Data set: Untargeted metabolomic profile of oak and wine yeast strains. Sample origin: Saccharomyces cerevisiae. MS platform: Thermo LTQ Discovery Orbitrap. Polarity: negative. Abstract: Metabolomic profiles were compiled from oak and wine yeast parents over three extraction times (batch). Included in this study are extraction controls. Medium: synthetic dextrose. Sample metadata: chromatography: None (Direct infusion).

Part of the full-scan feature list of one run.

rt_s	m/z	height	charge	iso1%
22	655.627	2.0e5	-	-
22	655.552	1.9e5	-	-
22	163.937	1.2e5	-	-
22	163.915	8.3e4	-	-
22	163.887	8.3e4	-	-
22	163.956	6.9e4	-	-
22	163.910	6.7e4	-	-
22	72.841	5.7e4	-	-
22	163.885	3.8e4	-	-
22	72.861	3.6e4	-	-
22	292.827	3.1e4	-	-
23	655.530	3.4e5	-	-
23	160.950	7.1e4	-	-
23	163.879	6.8e4	-	-
23	72.809	6.4e4	-	-
23	72.851	4.6e4	-	-
23	320.843	3.3e4	-	-
23	163.948	3.2e4	-	-
23	126.980	2.5e4	-	-
23	654.976	2.7e5	-	-
23	236.861	2.4e5	-	-
23	72.817	9.8e4	-	-
23	116.960	7.5e4	-	-
23	87.323	2.8e4	-	-
24	655.791	3.9e5	-	-
24	655.684	3.0e5	-	-
24	655.876	8.4e4	-	-
24	656.051	7.8e4	-	-
24	72.860	7.2e4	-	-
24	163.944	6.6e4	-	-
24	656.135	6.4e4	-	-
24	72.830	6.3e4	-	-
24	72.858	6.2e4	-	-
24	163.927	5.6e4	-	-
24	72.863	4.9e4	-	-
24	72.871	4.3e4	-	-
24	655.161	3.4e5	-	-
24	655.001	2.6e5	-	-
24	163.778	1.0e5	-	-
24	220.887	9.7e4	-	-
24	654.763	8.5e4	-	-
24	72.793	7.3e4	-	-
24	163.747	7.0e4	-	-
24	163.726	5.9e4	-	-
25	655.843	1.9e5	-	-
25	72.824	8.2e4	-	-
25	72.839	6.0e4	-	-
25	182.931	3.6e4	-	-
25	72.827	7.7e4	-	-
25	72.834	5.1e4	-	-
25	83.014	4.6e4	-	-
26	163.794	1.1e5	-	-
26	163.785	7.6e4	-	-
26	72.797	6.7e4	-	-
26	163.753	1.2e5	-	-
26	326.592	7.8e4	-	-
26	163.742	6.2e4	-	-
26	157.123	5.1e4	-	-
26	280.932	2.6e4	-	-
26	655.300	5.5e5	-	-
26	655.344	4.0e5	3	64
26	655.392	2.4e5	-	-
26	163.829	1.2e5	-	-
26	163.822	8.3e4	-	-
26	163.882	8.2e4	-	-
26	72.813	7.8e4	-	-
26	247.099	3.1e4	-	-
27	163.773	1.0e5	-	-
27	163.800	8.2e4	-	-
27	72.794	7.9e4	-	-
27	72.774	6.6e4	-	-
27	163.826	6.3e4	-	-
27	72.770	5.7e4	-	-
27	72.768	5.1e4	-	-
27	72.778	4.2e4	-	-
27	327.301	3.1e4	-	-
27	101.061	2.6e4	-	-
27	655.491	2.0e5	-	-
27	72.846	5.4e4	-	-
27	99.043	4.0e4	-	-
28	655.195	4.5e5	-	-
28	326.579	2.1e5	-	-
28	163.789	8.2e4	-	-
28	72.803	7.1e4	-	-
28	655.015	1.9e5	-	-
28	654.937	1.1e5	-	-
28	72.812	7.9e4	-	-
28	72.795	6.8e4	-	-
28	679.530	6.3e4	-	-
28	91.040	4.2e4	-	-
29	655.363	3.6e5	-	-
29	163.819	9.7e4	-	-
29	72.798	6.9e4	-	-
29	180.989	3.7e4	-	-
29	655.415	3.4e5	-	-
29	655.904	1.1e5	-	-
29	163.897	9.7e4	-	-
29	72.841	7.1e4	-	-
29	94.981	4.0e4	-	-
30	326.573	2.1e5	-	-
30	163.838	5.1e4	-	-
30	119.108	3.3e4	-	-
30	655.559	3.6e5	-	-
31	163.782	7.5e4	-	-
31	171.139	3.5e4	-	-
31	654.886	2.1e5	-	-
31	654.839	1.4e5	-	-
31	163.750	5.9e4	-	-
31	72.776	3.3e4	-	-
31	137.028	2.7e4	-	-
32	163.936	7.3e4	-	-
32	163.902	6.8e4	-	-
32	395.247	3.3e4	-	-
32	656.035	9.5e4	-	-
32	163.922	8.7e4	-	-
32	195.714	6.7e4	-	-
32	72.865	4.3e4	-	-
32	72.871	4.0e4	-	-
33	655.790	4.9e5	-	-
33	655.830	4.8e5	-	-
33	656.003	3.4e5	-	-
33	656.173	7.8e4	-	-
33	163.965	7.1e4	-	-
33	163.986	6.8e4	-	-
33	72.878	6.1e4	-	-
33	163.970	5.8e4	-	-
33	72.882	4.8e4	-	-
33	164.008	4.7e4	-	-
33	163.980	4.3e4	-	-
33	72.880	4.2e4	-	-
33	93.035	3.6e4	-	-
33	72.869	3.6e4	-	-
33	72.884	3.4e4	-	-
33	326.589	1.9e5	-	-
33	485.948	4.5e4	-	-
34	654.989	1.3e5	-	-
34	72.875	4.0e4	-	-
34	97.030	3.5e4	-	-
34	655.912	2.1e5	-	-
34	337.205	4.6e4	-	-
34	99.043	2.9e4	-	-
35	655.711	2.8e5	-	-
35	163.893	6.8e4	-	-
35	655.388	2.8e5	-	-
35	326.581	2.0e5	-	-
35	163.842	1.0e5	-	-
35	72.827	7.1e4	-	-
35	72.881	2.8e4	-	-
36	655.465	3.3e5	-	-
36	656.119	9.8e4	-	-
36	655.960	9.5e4	-	-
36	163.914	7.2e4	-	-
36	163.953	4.6e4	-	-
36	163.899	8.7e4	-	-
36	72.873	5.1e4	-	-
36	72.895	3.6e4	-	-
37	655.286	3.3e5	-	-
37	163.854	7.2e4	-	-
37	72.811	5.3e4	-	-
37	119.108	3.8e4	-	-
37	655.487	4.2e5	-	-
37	655.318	4.0e5	3	92
37	163.888	7.1e4	-	-
37	72.817	6.0e4	-	-
37	72.836	5.7e4	-	-
37	94.981	4.1e4	-	-
38	655.374	3.9e5	-	-
38	655.573	3.0e5	-	-
38	163.875	1.0e5	-	-
38	163.796	4.5e4	-	-
38	699.758	3.6e4	-	-
39	655.157	2.9e5	-	-
39	655.256	2.8e5	-	-
39	655.119	1.9e5	-	-
39	163.772	7.5e4	-	-
39	163.713	4.1e4	-	-
39	171.139	3.8e4	-	-
39	137.028	3.0e4	-	-
39	72.778	3.0e4	-	-
39	655.557	4.5e5	-	-
39	655.819	1.9e5	-	-
39	655.845	1.0e5	-	-
39	656.043	6.4e4	-	-
39	72.853	5.6e4	-	-
39	679.496	5.2e4	-	-
40	655.662	4.4e5	-	-
40	655.086	1.8e5	-	-
40	163.940	6.5e4	-	-
40	326.613	9.4e4	-	-
40	163.953	5.2e4	-	-
40	419.488	3.0e4	-	-
41	655.199	3.0e5	3	163
41	655.429	2.7e5	-	-
41	72.821	8.4e4	-	-
41	163.838	8.3e4	-	-
41	72.793	5.6e4	-	-
41	72.801	5.6e4	-	-
41	72.789	3.6e4	-	-
41	163.822	1.0e5	-	-
41	163.786	8.6e4	-	-
41	72.818	6.3e4	-	-
41	72.786	4.0e4	-	-
41	72.772	3.7e4	-	-
41	72.781	3.1e4	-	-
42	656.015	2.6e5	-	-
42	656.072	1.6e5	-	-
42	163.972	7.2e4	-	-
42	72.868	5.1e4	-	-
42	656.197	4.7e4	-	-
43	72.845	6.4e4	-	-
